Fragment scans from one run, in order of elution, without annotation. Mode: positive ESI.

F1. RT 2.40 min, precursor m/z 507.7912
181.1048	21
182.1090	22
191.0830	29
213.1270	24
217.1184	100
254.1291	28
255.1127	21
266.1260	24
283.1126	22
328.1784	24

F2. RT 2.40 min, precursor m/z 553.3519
211.1466	15
212.1057	46
213.1180	14
229.1564	100
230.1255	21
244.1294	15
308.1660	16
309.1438	21
325.1917	26
440.2479	16

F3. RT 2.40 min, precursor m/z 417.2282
87.1020	7
120.0832	9
127.0881	25
155.0827	100
156.0885	13
216.1234	15
229.1474	16
244.1640	13
263.1430	10
274.1627	7

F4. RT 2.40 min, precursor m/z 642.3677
183.1477	12
226.1198	33
244.1355	19
245.0825	12
355.1639	31
356.1624	17
357.1831	27
455.2158	12
472.2389	100
473.2368	18

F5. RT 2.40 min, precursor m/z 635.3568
209.0945	5
217.1232	28
244.1311	8
245.1299	11
294.1888	5
314.1702	100
315.1740	8
322.1806	7
341.1781	18
427.2578	6

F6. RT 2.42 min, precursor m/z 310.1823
70.0677	28
104.0537	25
120.0844	39
130.0901	29
147.1149	67
217.1350	54
218.1394	19
244.1682	100
245.1666	25
300.1776	26

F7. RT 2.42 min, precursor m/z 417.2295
116.0739	19
120.0828	17
127.0889	75
128.0889	7
155.0825	100
217.1349	15
226.1521	4
263.1417	8
274.1553	15
302.1516	9

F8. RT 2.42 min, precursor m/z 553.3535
183.1520	11
211.1433	16
212.1078	43
229.1556	100
230.1584	12
307.1713	9
309.1461	18
325.1869	14
343.2006	8
440.2497	18

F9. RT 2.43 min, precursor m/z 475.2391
70.0661	4
126.0572	6
153.0663	4
171.0775	35
181.0553	4
183.1500	10
219.0790	10
229.1577	100
230.1571	14
244.1672	4

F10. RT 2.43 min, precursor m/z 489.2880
116.0709	32
136.0777	36
183.1511	61
211.1456	85
233.1293	100
234.1331	17
261.1261	48
262.1300	18
279.1383	51
376.1876	25

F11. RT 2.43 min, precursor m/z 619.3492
147.1136	15
181.0988	15
201.1027	22
226.1560	12
227.1108	12
229.1539	20
244.1650	100
245.1408	16
376.1671	21
377.1653	24

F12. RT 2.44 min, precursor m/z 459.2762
70.0697	16
72.0846	13
98.0626	27
169.1352	23
197.1277	26
229.1509	39
263.1389	100
264.1418	17
360.1934	89
361.1933	30

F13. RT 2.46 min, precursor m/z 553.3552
183.1505	13
211.1444	12
212.1052	36
229.1563	100
230.1581	7
309.1479	17
325.1880	19
326.1786	8
343.1979	8
440.2510	15

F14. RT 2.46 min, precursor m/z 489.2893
116.0732	18
136.0771	40
183.1512	60
211.1459	100
233.1315	86
234.1320	17
261.1248	83
263.1420	13
279.1366	44
376.1888	16

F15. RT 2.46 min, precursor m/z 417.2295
70.0677	22
116.0749	12
120.0846	12
127.0881	46
128.0852	6
155.0842	100
156.0880	7
217.1338	11
226.1510	5
263.1400	7

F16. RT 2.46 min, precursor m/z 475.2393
70.0697	12
119.8368	5
171.0829	14
183.1478	8
184.1498	5
213.0874	4
220.1086	4
227.1236	13
229.1568	100
230.1629	16

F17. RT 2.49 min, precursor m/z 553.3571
167.0824	8
183.1508	11
211.1473	12
212.1061	40
229.1568	100
230.1592	13
309.1479	19
325.1890	18
343.1975	12
440.2507	22

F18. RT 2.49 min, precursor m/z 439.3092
70.0676	14
86.0981	7
98.0614	9
183.1510	61
184.1546	5
211.1442	56
229.1549	100
230.1594	6
326.2098	76
327.2111	11

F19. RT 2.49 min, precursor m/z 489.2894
136.0762	27
183.1508	37
211.1439	72
233.1275	64
234.1315	18
245.1300	100
246.1326	22
261.1234	42
263.1343	18
279.1374	24

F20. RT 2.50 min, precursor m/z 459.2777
70.0677	7
126.0588	5
169.1344	27
170.1403	5
197.1293	27
229.1532	8
263.1403	100
264.1466	12
360.1930	78
361.1977	13

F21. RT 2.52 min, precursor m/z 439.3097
70.0679	7
86.0986	10
98.0614	4
183.1498	37
195.1137	4
211.1456	29
229.1571	100
230.1586	13
326.2086	81
327.2105	8

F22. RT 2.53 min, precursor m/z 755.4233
184.1057	8
203.0706	7
212.1050	50
229.1563	100
230.1586	13
316.1504	9
343.2042	6
440.2503	48
441.2462	8
527.2565	6

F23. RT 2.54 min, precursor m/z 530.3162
70.0657	9
127.0865	17
155.0796	52
217.1306	16
229.1544	100
230.1590	19
285.1824	8
286.1763	14
302.1432	12
383.2270	18

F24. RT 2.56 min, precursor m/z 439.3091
70.0680	11
86.0982	10
98.0610	8
183.1500	44
195.1150	5
211.1456	41
229.1563	100
230.1570	10
326.2079	82
327.2134	15

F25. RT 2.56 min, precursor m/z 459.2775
70.0671	5
169.1344	44
170.1379	6
195.1104	4
197.1279	29
263.1394	100
264.1451	17
348.1935	5
360.1913	74
361.1938	13

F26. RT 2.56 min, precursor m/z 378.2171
70.0647	45
86.0994	69
139.0897	31
157.0620	54
167.0847	100
184.1055	43
203.0625	40
212.1033	70
229.1554	88
239.1355	33

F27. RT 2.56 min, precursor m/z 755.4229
167.0814	10
184.1077	12
212.1046	64
229.1552	100
230.1578	11
309.1497	9
316.1546	7
343.1957	7
440.2487	71
441.2521	17

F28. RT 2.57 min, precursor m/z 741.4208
183.1509	35
217.1323	29
230.1159	100
231.1161	23
245.1255	19
337.2218	41
365.2173	32
484.2936	57
512.2888	73
513.2900	27

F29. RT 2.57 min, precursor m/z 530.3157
70.0665	11
127.0925	17
155.0852	34
229.1564	100
230.1560	16
245.1252	15
252.1385	17
286.1614	13
302.1524	14
383.2269	22

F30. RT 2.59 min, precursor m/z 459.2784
98.0623	6
126.0566	7
153.1417	6
169.1363	17
195.1149	6
197.1272	22
263.1407	100
264.1421	10
360.1924	69
361.1924	15

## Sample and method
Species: Pseudomonas aeruginosa
Acquired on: microTOF LC
Strain: PA14
Extract: ethyl acetate/methanol
Genotype: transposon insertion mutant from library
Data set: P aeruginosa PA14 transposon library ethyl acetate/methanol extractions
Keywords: proteomics
